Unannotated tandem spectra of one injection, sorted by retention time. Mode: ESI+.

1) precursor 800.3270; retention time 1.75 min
strong (>30%): 280.0964
medium (5-30%): 281.0987 345.0754 410.1552 540.2112 540.7120 541.2106
weak (<5%): 261.1228 283.1036 346.0789 363.0860 410.6574 605.1882

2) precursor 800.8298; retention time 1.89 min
strong (>30%): 280.0961
medium (5-30%): 281.0992 345.0754 410.1544 540.2115 540.7131 541.2133
weak (<5%): 261.1221 283.1041 363.0857 410.6556 605.1905

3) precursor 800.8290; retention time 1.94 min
strong (>30%): 280.0968
medium (5-30%): 281.0987 410.1546 540.2126 540.7145
weak (<5%): 283.1052 410.6562 541.2166

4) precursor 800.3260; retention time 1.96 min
strong (>30%): 280.0956
medium (5-30%): 281.0984 410.1543 540.2114 540.7130 541.2150
weak (<5%): 261.1219 282.0926 283.1061 410.6546

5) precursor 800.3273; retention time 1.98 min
strong (>30%): 280.0955
medium (5-30%): 281.0988 410.1549 540.2111 540.7119 541.2141
weak (<5%): 282.0938 283.1030 345.0742 410.6545

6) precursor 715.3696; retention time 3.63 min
strong (>30%): 295.0956 313.1064 331.1165 505.2321
medium (5-30%): 249.0902 267.1014 296.0988 314.1090 506.2373 523.2433 524.2451
weak (<5%): 84.9591 332.1204 507.2373

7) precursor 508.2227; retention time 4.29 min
strong (>30%): 264.1013 267.1095
weak (<5%): 245.1267 265.1040 268.1127 283.0747 301.0870 386.1605

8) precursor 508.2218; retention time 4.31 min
strong (>30%): 264.1010 267.1092
weak (<5%): 245.1291 265.1045 268.1135 283.0740 301.0846 386.1612 386.6629

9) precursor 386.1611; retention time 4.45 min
strong (>30%): 264.1011
medium (5-30%): 120.0801 245.1286 265.1036 283.0743 301.0856

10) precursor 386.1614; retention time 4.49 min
strong (>30%): 264.1014
medium (5-30%): 120.0813 245.1278 283.0748 301.0867 319.0981
weak (<5%): 265.1040

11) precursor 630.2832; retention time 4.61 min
strong (>30%): 264.1011
medium (5-30%): 265.1033 386.1614 386.6627
weak (<5%): 245.1281 387.1646 389.1705

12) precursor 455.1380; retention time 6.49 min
strong (>30%): 455.1388
medium (5-30%): 287.0606 394.1102 397.0993 409.0980 421.0956 425.0908 426.0950 439.1085 440.1109
weak (<5%): 288.0665

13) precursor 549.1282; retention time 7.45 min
strong (>30%): 181.0856 474.1382 549.1291
medium (5-30%): 182.0883 232.0962 284.0524 300.0295 347.0631 363.0399 459.1154 473.1311 475.1407 521.1353 547.1682

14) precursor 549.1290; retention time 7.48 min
strong (>30%): 181.0856 549.1297
medium (5-30%): 232.0965 291.1477 300.0299 363.0408 364.0432 427.1448 441.1590 459.1158 473.1322 474.1381 475.1420 521.1350

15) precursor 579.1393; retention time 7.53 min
strong (>30%): 181.0864 579.1395
medium (5-30%): 232.0983 284.0001 298.0122 347.0094 361.0255 515.0861 531.0831 547.1152
weak (<5%): 182.0883

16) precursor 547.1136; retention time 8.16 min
strong (>30%): 547.1141
medium (5-30%): 230.9959 499.1103 500.1140 501.0714 517.0667 531.0807

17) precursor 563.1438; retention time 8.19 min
strong (>30%): 181.0854 363.0399 563.1450
medium (5-30%): 182.0888 232.0963 300.0290 364.0429 365.0363 531.1190
weak (<5%): 201.0776 315.0367 332.9928 532.1221 533.1069

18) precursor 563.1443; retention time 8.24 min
strong (>30%): 181.0856 363.0404 563.1458
medium (5-30%): 182.0891 232.0965 300.0293 364.0428 365.0370 531.1199
weak (<5%): 315.0367 332.9929 348.0168 532.1228 533.1049

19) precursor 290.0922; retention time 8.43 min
strong (>30%): 290.0921
medium (5-30%): 159.0554 262.0980
weak (<5%): 123.0665 132.0440

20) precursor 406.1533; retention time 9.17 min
strong (>30%): 105.0693 119.0493 121.0636 286.0955
medium (5-30%): 93.0690 106.0732 120.0523 144.0264 147.0651 185.0110 267.1208 346.1248 387.1810

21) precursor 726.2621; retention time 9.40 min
strong (>30%): 229.1541 323.0511
medium (5-30%): 70.0648 230.1573 324.0545 726.2596
weak (<5%): 183.1507 325.0533 351.0478 498.1151

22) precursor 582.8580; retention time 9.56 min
strong (>30%): 395.2325 395.7341 404.2381 582.8581
medium (5-30%): 396.2347 404.7391 405.2416
weak (<5%): 376.2602 396.7372

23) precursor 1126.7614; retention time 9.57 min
strong (>30%): 376.2588
medium (5-30%): 377.2627 751.5100 752.5134
weak (<5%): 378.2654 753.5171

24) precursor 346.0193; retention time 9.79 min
strong (>30%): 330.9961 346.0191
medium (5-30%): 315.9725 331.9990 332.9947
weak (<5%): 299.0240

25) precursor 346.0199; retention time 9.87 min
strong (>30%): 330.9965 346.0197
medium (5-30%): 315.9728 332.0008 332.9927

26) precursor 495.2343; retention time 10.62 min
strong (>30%): 495.2354
medium (5-30%): 238.2519 284.2587
weak (<5%): 409.1602

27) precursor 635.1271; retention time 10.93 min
strong (>30%): 635.1257
medium (5-30%): 181.0847 467.0475 605.0787
weak (<5%): 387.0100 468.0508 541.1191 601.0800 619.0949

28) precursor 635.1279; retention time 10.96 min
strong (>30%): 635.1254
medium (5-30%): 181.0854 467.0488 605.0775

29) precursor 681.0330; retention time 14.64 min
strong (>30%): 350.2587 353.2670
medium (5-30%): 115.0864 231.1431 350.7606 354.2708 515.3976 515.8996
weak (<5%): 351.2618 351.3018 369.3127 516.4019

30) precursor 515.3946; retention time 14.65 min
strong (>30%): 231.1433 350.2589 350.7606 515.3978
medium (5-30%): 95.0854 112.0276 131.0015 223.0489 295.1952 313.2055 331.2178 351.2611 387.2430
weak (<5%): 85.1008

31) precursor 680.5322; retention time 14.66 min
strong (>30%): 350.2587 350.7605 353.2671 515.3982
medium (5-30%): 231.1431 351.2620 354.2706 515.8995 516.4010
weak (<5%): 115.0863 351.3007 369.3121 387.2421

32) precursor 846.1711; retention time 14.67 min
strong (>30%): 350.2588 350.7607 515.3981
medium (5-30%): 351.2620 515.8999 516.4025
weak (<5%): 351.7621 352.2555 516.9019 680.5385

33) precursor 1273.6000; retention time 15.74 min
strong (>30%): 637.3055 638.3087 1273.6045
medium (5-30%): 581.2426 639.3108
weak (<5%): 582.2460

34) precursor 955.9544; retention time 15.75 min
strong (>30%): 581.2428 637.3052 638.3085
medium (5-30%): 582.2464 639.3115
weak (<5%): 525.1801

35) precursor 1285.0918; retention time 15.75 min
strong (>30%): 637.3055 638.3087 659.2881 1273.6038
medium (5-30%): 581.2418 639.3144 660.2914 966.4434 966.9465 967.4487 1274.6112 1275.6122 1285.0940
weak (<5%): 661.2923

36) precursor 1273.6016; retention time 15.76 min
strong (>30%): 637.3057 638.3090 1273.6044
medium (5-30%): 581.2425 639.3122
weak (<5%): 582.2452

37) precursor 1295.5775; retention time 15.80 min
strong (>30%): 659.2876 660.2913 1295.5873
medium (5-30%): 637.3069 661.2967 977.4376 977.9394 978.4420 978.9441
weak (<5%): 659.7859

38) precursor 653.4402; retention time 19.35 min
strong (>30%): 119.0844
medium (5-30%): 120.0876 653.4373
weak (<5%): 91.0536 133.0634

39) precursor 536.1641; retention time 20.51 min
strong (>30%): 73.0459 147.0642 149.0435 281.0495 299.0604
medium (5-30%): 221.0832 282.0492 300.0613 326.9636 344.9758 503.1056 504.1046 519.1367 536.1635

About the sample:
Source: Burkholderia
Instrument: impact
Strain: Burkholderia cenocepacia C5424
Extract: ethyl acetate
Medium: LB
Time: 48 h
Study: Burkholderia trimethoprim LB
Tags: Burkholderia, Trimethoprim
Accession: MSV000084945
